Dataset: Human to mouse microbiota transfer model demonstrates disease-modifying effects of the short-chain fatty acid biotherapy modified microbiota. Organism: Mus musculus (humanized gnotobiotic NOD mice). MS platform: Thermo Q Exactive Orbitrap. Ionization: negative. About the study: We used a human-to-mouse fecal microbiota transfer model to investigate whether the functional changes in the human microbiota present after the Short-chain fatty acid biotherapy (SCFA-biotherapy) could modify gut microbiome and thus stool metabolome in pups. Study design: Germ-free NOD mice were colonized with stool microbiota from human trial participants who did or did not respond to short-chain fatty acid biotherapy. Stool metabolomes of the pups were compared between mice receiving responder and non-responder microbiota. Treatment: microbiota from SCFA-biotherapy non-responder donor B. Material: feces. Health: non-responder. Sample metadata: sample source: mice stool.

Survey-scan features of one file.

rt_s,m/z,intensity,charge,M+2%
661,177.0667,5.0e5,-,-
661,348.1278,4.4e5,-,-
661,383.1448,3.8e5,-,-
661,330.1669,3.3e5,-,-
661,394.1124,2.6e5,-,-
661,379.1503,2.6e5,-,-
661,479.1325,2.5e5,-,-
661,287.0961,1.4e6,-,-
661,316.1514,4.5e5,-,-
661,144.0300,4.5e5,-,-
661,165.0554,3.7e5,-,-
661,336.1084,3.5e5,-,-
661,213.0876,3.0e5,-,-
662,230.1030,4.6e5,-,-
662,373.1725,4.2e5,-,-
662,172.1090,3.3e5,-,-
662,199.0721,2.9e5,-,-
662,137.0242,2.9e5,-,-
663,304.1035,1.9e6,-,-
663,176.0562,1.3e6,-,-
663,155.0349,8.1e5,-,-
663,211.0721,6.2e5,-,-
663,327.1558,4.2e5,-,-
663,297.1085,3.9e5,-,-
663,130.0507,3.7e5,-,-
663,221.0301,3.4e5,-,-
663,173.0089,3.0e5,-,-
663,335.0436,3.0e5,-,-
663,314.1234,2.4e5,-,-
664,154.0510,1.2e6,-,-
664,307.1039,9.6e5,-,-
664,360.1418,7.5e5,-,-
664,276.0729,6.5e5,-,-
664,285.0612,5.1e5,-,-
664,364.1238,3.5e5,-,-
664,281.0661,3.4e5,-,-
664,359.0969,2.7e5,-,-
665,332.0773,1.1e6,1,-
665,251.0227,4.1e5,-,-
666,204.0300,2.7e6,-,-
666,197.0929,1.0e6,-,-
666,431.1183,7.6e5,-,-
666,593.1492,6.3e5,-,-
666,339.1184,5.6e5,-,-
666,515.1540,4.8e5,-,-
666,229.0814,3.8e5,-,-
666,225.0766,3.8e5,-,-
666,411.1364,3.7e5,-,-
666,227.0668,3.6e5,-,-
666,231.0759,3.4e5,-,-
666,257.1024,3.3e5,-,-
667,277.1285,6.0e5,-,-
667,513.1379,3.8e5,-,-
667,388.1225,3.2e5,-,-
667,259.0713,3.1e5,-,-
667,145.0616,2.7e5,-,-
667,245.0774,2.7e5,-,-
668,339.0714,2.6e5,-,-
668,281.1042,2.4e5,-,-
669,182.0569,2.4e6,-,-
669,410.1312,1.3e6,-,-
669,296.0996,6.6e5,-,-
669,288.0816,6.1e5,-,-
669,225.0378,5.2e5,-,-
669,171.0773,3.7e5,-,-
669,413.1072,3.6e5,-,-
669,234.0519,3.5e5,-,-
669,470.1863,2.7e5,-,-
669,175.0804,2.7e5,-,-
669,283.1300,2.7e5,-,-
669,172.0250,2.7e5,-,-
670,89.0241,1.5e6,-,-
670,179.0823,1.2e6,-,-
670,137.0355,5.9e5,-,-
670,184.0249,4.9e5,-,-
670,189.0768,4.6e5,-,-
670,261.1342,4.3e5,-,-
670,216.0597,3.0e5,-,-
670,415.1802,2.9e5,-,-
671,260.0769,1.3e6,-,-
671,267.0972,1.0e6,-,-
671,218.0663,9.5e5,-,-
671,325.0975,5.2e5,-,-
671,136.0401,3.9e5,-,-
671,316.1028,3.4e5,-,-
671,338.1098,2.9e5,-,-
671,221.0122,2.9e5,-,-
671,311.0760,2.5e5,-,-
671,239.1035,1.9e6,1,-
671,446.1774,1.2e6,-,-
671,219.0508,1.0e6,-,-
671,197.0124,9.8e5,-,-
671,186.0767,7.0e5,-,-
671,291.0721,6.5e5,-,-
671,295.1294,4.0e5,-,-
671,231.1235,3.1e5,-,-
671,325.1395,3.1e5,-,-
671,261.0851,2.9e5,-,-
671,366.1662,2.7e5,-,-
671,266.0661,2.7e5,-,-
